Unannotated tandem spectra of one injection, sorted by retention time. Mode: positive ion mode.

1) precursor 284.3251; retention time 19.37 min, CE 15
88.920 [38], 98.092 [38], 141.067 [52], 161.002 [32], 168.935 [46], 240.261 [58], 241.217 [50], 242.187 [54]
257.049 [68], 284.324 [1000]

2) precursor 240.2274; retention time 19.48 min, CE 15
55.951 [276], 61.975 [311], 62.918 [276], 65.072 [259], 67.053 [725], 72.050 [343], 75.888 [690], 78.990 [448]
95.995 [326], 98.974 [1000], 102.986 [414], 108.043 [449], 109.099 [311], 117.112 [259], 117.960 [293], 123.139 [604]
123.976 [259], 132.048 [535], 138.126 [498], 153.835 [984], 164.050 [242], 174.850 [518], 176.103 [362], 176.785 [449]
180.805 [311], 181.111 [345], 181.166 [259], 186.105 [397], 188.810 [328], 193.114 [259], 203.796 [449], 214.830 [242]
221.040 [639], 236.147 [311], 237.009 [449], 237.953 [448]

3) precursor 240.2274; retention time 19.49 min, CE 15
54.984 [231], 56.018 [246], 81.069 [477], 91.059 [231], 98.974 [215], 99.958 [369], 114.903 [231], 222.756 [292]
240.225 [1000]

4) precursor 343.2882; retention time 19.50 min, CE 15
70.003 [22], 70.036 [25], 82.063 [41], 87.895 [31], 95.969 [20], 165.159 [23], 167.026 [25], 194.842 [20]
240.227 [1000], 241.233 [132], 250.144 [21], 268.174 [25], 271.153 [22], 274.108 [23], 303.776 [26], 309.981 [31]

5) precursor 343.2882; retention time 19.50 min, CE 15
67.052 [30], 109.101 [36], 171.193 [29], 240.228 [1000], 241.233 [86]

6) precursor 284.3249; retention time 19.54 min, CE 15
85.100 [25], 116.143 [39], 159.083 [55], 161.904 [22], 187.061 [27], 187.214 [25], 191.908 [39], 225.858 [24]
226.140 [31], 226.249 [24], 242.145 [36], 252.818 [25], 254.234 [76], 267.130 [46], 276.066 [24], 284.325 [1000]

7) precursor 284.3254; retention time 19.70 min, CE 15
76.973 [27], 76.983 [18], 77.916 [21], 82.923 [20], 92.026 [29], 97.110 [36], 108.007 [25], 121.077 [25]
129.162 [25], 134.123 [29], 148.922 [21], 165.811 [21], 196.975 [21], 201.057 [25], 203.999 [84], 206.130 [20]
208.826 [34], 227.176 [26], 229.098 [26], 248.181 [25], 248.198 [25], 248.851 [18], 249.949 [20], 278.850 [92]
284.325 [1000]

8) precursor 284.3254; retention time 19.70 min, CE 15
153.087 [14], 155.085 [25], 170.094 [23], 173.072 [16], 185.128 [38], 186.802 [18], 217.129 [35], 220.912 [37]
226.008 [16], 236.787 [16], 280.289 [15], 284.325 [1000]

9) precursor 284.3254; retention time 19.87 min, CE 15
51.057 [19], 54.027 [24], 94.885 [21], 98.012 [28], 107.083 [30], 107.895 [23], 109.074 [20], 117.108 [17]
131.043 [25], 135.122 [19], 146.948 [37], 153.055 [34], 153.088 [34], 157.097 [17], 162.135 [29], 162.155 [60]
165.811 [17], 176.809 [64], 179.927 [17], 189.225 [25], 192.896 [26], 206.999 [22], 209.012 [45], 226.930 [24]
235.106 [30], 248.824 [24], 249.889 [36], 260.854 [28], 261.213 [50], 264.852 [21], 266.994 [60], 268.045 [21]
269.751 [43], 273.324 [18], 274.742 [25], 284.325 [1000]

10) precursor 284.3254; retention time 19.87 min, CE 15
71.975 [22], 83.930 [22], 90.873 [31], 121.910 [50], 127.878 [104], 145.138 [35], 150.108 [46], 153.086 [29]
188.046 [41], 189.168 [53], 284.324 [1000]

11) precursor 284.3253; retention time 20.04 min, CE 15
52.924 [18], 65.086 [22], 99.042 [29], 102.867 [16], 113.077 [19], 135.128 [17], 142.071 [22], 156.908 [19]
159.995 [26], 160.192 [27], 168.147 [22], 172.977 [21], 176.135 [31], 177.067 [16], 190.991 [46], 192.070 [17]
198.075 [25], 201.155 [27], 207.090 [19], 210.830 [24], 216.173 [21], 217.169 [16], 226.042 [19], 226.202 [18]
226.943 [19], 227.198 [23], 228.112 [44], 230.940 [16], 239.057 [26], 243.794 [31], 265.117 [17], 266.071 [33]
274.824 [39], 280.166 [27], 281.300 [19], 284.325 [1000]

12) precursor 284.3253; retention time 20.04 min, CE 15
51.071 [18], 56.929 [25], 61.039 [23], 62.078 [32], 80.934 [53], 117.138 [47], 137.903 [19], 152.147 [20]
153.131 [26], 173.099 [21], 178.082 [21], 225.094 [26], 227.140 [33], 228.246 [33], 230.052 [25], 236.750 [20]
238.262 [19], 240.247 [29], 268.822 [20], 275.819 [23], 284.325 [1000]

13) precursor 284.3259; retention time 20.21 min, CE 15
60.964 [59], 66.942 [64], 69.054 [25], 73.023 [95], 74.049 [25], 77.023 [33], 81.976 [34], 92.006 [25]
93.904 [37], 98.936 [70], 108.858 [35], 112.108 [33], 120.093 [50], 124.875 [38], 129.928 [32], 137.114 [28]
145.927 [125], 153.086 [65], 180.175 [32], 182.778 [33], 186.010 [30], 187.010 [40], 191.958 [72], 205.765 [49]
217.105 [43], 226.283 [27], 230.036 [30], 231.771 [32], 232.942 [40], 240.157 [47], 248.723 [40], 258.059 [32]
258.070 [43], 258.166 [32], 262.004 [52], 284.328 [1000]

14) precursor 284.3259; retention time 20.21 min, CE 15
90.029 [22], 96.111 [19], 103.123 [46], 117.108 [22], 119.025 [21], 130.046 [38], 146.147 [24], 156.080 [30]
193.230 [47], 195.091 [24], 195.823 [26], 205.937 [21], 226.142 [27], 284.325 [1000]

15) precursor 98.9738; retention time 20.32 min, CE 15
52.969 [283], 53.909 [358], 57.037 [1000], 58.991 [302], 60.986 [393], 67.076 [735], 90.878 [358], 93.988 [453]

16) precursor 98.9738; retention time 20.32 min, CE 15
50.653 [707], 52.582 [483], 69.199 [1000], 73.379 [650], 80.974 [573], 87.712 [535], 88.260 [724]

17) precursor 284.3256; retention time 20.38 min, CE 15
55.893 [23], 56.012 [30], 73.956 [25], 74.061 [20], 77.873 [16], 94.884 [19], 104.113 [14], 112.075 [43]
113.066 [19], 129.109 [15], 129.148 [20], 143.186 [27], 168.191 [14], 168.995 [24], 172.958 [15], 191.164 [19]
192.002 [29], 194.054 [21], 196.178 [19], 201.046 [22], 204.865 [20], 219.102 [17], 221.916 [18], 222.094 [19]
222.275 [39], 229.195 [14], 239.118 [16], 240.086 [14], 256.914 [26], 259.834 [15], 267.146 [23], 271.965 [27]
274.003 [18], 277.049 [18], 281.876 [28], 284.326 [1000]

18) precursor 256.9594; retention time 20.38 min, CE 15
98.973 [1000], 100.971 [88], 158.009 [124], 159.159 [168], 175.980 [71], 183.803 [66], 226.027 [93], 228.150 [132]
254.948 [106]

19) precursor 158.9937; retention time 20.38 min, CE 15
93.179 [1000]

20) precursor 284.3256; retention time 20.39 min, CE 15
106.072 [17], 110.060 [30], 117.135 [17], 201.133 [17], 226.770 [17], 240.076 [24], 284.325 [1000]

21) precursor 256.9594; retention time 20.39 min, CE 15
98.974 [1000], 158.009 [268], 175.093 [72], 247.141 [58]

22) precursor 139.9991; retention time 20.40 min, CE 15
56.080 [1000], 59.005 [932], 79.073 [759], 86.930 [725], 101.892 [518], 101.942 [793], 102.848 [552], 108.906 [586]
138.016 [725]

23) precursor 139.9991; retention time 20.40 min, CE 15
56.971 [441], 69.288 [1000], 85.087 [529]

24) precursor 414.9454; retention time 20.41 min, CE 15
108.100 [131], 125.085 [79], 128.012 [76], 140.966 [89], 151.161 [276], 157.056 [90], 167.859 [107], 172.942 [90]
197.032 [183], 201.108 [104], 214.950 [104], 237.845 [76], 241.153 [86], 256.957 [1000], 256.965 [730], 257.193 [86]
263.044 [79], 265.870 [97], 266.124 [97], 286.285 [86], 290.350 [90], 294.860 [79], 301.334 [79], 327.036 [79]
327.407 [93], 330.940 [93], 331.960 [93], 333.969 [79], 350.387 [100], 353.795 [117], 357.652 [79], 359.698 [79]
360.830 [83], 394.268 [100], 409.017 [124], 410.320 [149]

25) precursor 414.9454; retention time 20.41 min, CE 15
84.041 [55], 98.973 [243], 117.022 [87], 139.951 [61], 140.982 [48], 208.095 [64], 214.950 [55], 236.006 [43]
256.958 [1000], 257.004 [43], 262.784 [43], 283.965 [58], 296.909 [52], 303.681 [58], 305.968 [101], 327.215 [78]
329.724 [43], 343.706 [43], 352.286 [40], 381.939 [225], 394.292 [55]

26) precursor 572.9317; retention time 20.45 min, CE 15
56.040 [122], 67.912 [127], 116.136 [131], 157.078 [166], 158.125 [123], 180.099 [132], 189.109 [136], 198.046 [123]
222.928 [140], 252.233 [119], 256.959 [1000], 256.966 [343], 299.194 [123], 312.915 [174], 326.355 [144], 335.074 [144]
343.786 [225], 349.432 [153], 371.396 [119], 372.976 [157], 373.051 [119], 387.886 [136], 391.048 [199], 395.725 [539]
396.353 [250], 414.107 [132], 414.948 [500], 416.942 [149], 419.978 [166], 431.884 [153], 490.443 [132], 491.392 [204]
492.074 [199], 518.281 [166], 539.775 [187], 567.973 [140]

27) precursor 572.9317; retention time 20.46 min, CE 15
72.922 [68], 87.871 [122], 98.973 [118], 134.819 [61], 162.046 [133], 164.146 [75], 196.093 [79], 234.041 [90]
256.958 [1000], 257.963 [61], 275.853 [111], 283.944 [190], 298.272 [82], 310.890 [68], 315.702 [104], 342.762 [68]
356.276 [115], 358.410 [118], 374.936 [154], 386.807 [79], 409.893 [86], 414.937 [398], 414.948 [136], 423.879 [75]
441.039 [65], 443.926 [86], 452.232 [90], 453.144 [65], 454.180 [82], 475.346 [161], 480.202 [100], 512.232 [115]
534.386 [82], 540.056 [75], 541.628 [79], 544.303 [68]

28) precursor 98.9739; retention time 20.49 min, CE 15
59.908 [1000], 73.929 [590], 80.912 [667], 92.062 [897], 95.883 [641]

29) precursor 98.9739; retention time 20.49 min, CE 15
58.074 [695], 71.084 [1000], 74.965 [813], 92.099 [738]

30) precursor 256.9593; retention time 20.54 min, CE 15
52.055 [42], 54.062 [59], 54.984 [34], 62.902 [65], 76.873 [34], 83.992 [62], 89.044 [46], 92.020 [154]
98.974 [1000], 114.998 [41], 120.865 [51], 126.145 [34], 129.116 [92], 130.079 [35], 132.031 [35], 134.853 [35]
138.860 [67], 149.043 [40], 151.002 [65], 154.932 [34], 154.974 [53], 173.834 [34], 178.148 [35], 195.777 [49]
196.847 [46], 198.001 [55], 203.244 [35], 205.975 [48], 212.761 [58], 217.998 [55], 224.278 [65], 230.110 [39]
236.769 [46], 240.230 [53], 247.074 [37], 254.149 [49]

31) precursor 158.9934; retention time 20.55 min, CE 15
60.151 [354], 77.751 [477], 86.928 [404], 103.781 [585], 110.211 [818], 138.707 [1000]

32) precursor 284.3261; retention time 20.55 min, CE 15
84.043 [24], 134.155 [13], 143.087 [20], 187.119 [14], 252.827 [22], 268.995 [13], 271.224 [32], 284.325 [1000]

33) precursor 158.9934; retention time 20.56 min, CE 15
137.186 [889], 142.015 [1000]

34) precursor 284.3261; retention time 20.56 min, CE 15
166.081 [28], 202.921 [25], 226.132 [18], 284.325 [1000]

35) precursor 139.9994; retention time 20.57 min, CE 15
51.970 [788], 75.007 [576], 76.038 [785], 84.924 [424], 86.051 [455], 99.979 [455], 101.119 [1000], 109.866 [1000]
109.960 [849], 128.080 [576], 130.080 [515], 135.820 [455], 135.969 [970]

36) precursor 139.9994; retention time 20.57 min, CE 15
76.840 [1000], 83.590 [469], 94.062 [967], 115.104 [594]

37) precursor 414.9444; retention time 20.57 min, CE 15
52.997 [36], 98.975 [71], 103.056 [48], 118.972 [44], 120.851 [37], 133.023 [73], 136.826 [39], 144.087 [39]
154.933 [43], 155.147 [60], 168.070 [46], 184.160 [39], 185.004 [56], 209.151 [51], 217.043 [71], 218.251 [41]
254.993 [44], 256.959 [1000], 257.962 [99], 262.841 [37], 276.927 [44], 278.117 [40], 297.692 [60], 306.785 [43]
312.101 [54], 317.717 [41], 328.164 [39], 329.181 [49], 336.280 [37], 351.964 [37], 368.380 [47], 373.118 [37]
377.161 [40], 404.846 [47], 410.251 [64], 413.275 [50]

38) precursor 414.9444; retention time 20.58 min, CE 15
59.950 [23], 98.976 [35], 109.958 [54], 151.053 [23], 154.928 [21], 156.931 [23], 158.074 [63], 172.939 [52]
180.101 [24], 196.940 [66], 206.109 [26], 206.116 [55], 212.968 [24], 216.948 [23], 224.118 [24], 256.960 [1000]
279.268 [21], 280.926 [38], 293.137 [81], 316.890 [32], 333.204 [40], 340.082 [39], 341.902 [48], 342.157 [26]
354.894 [37], 372.077 [24], 374.995 [29], 378.257 [39], 382.868 [23], 386.743 [22]

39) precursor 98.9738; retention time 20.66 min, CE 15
51.025 [1000], 72.917 [487], 78.049 [487], 93.946 [564]

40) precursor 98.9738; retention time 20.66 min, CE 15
50.990 [808], 52.890 [636], 69.898 [1000]

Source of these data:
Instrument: Waters SYNAPT G2-S
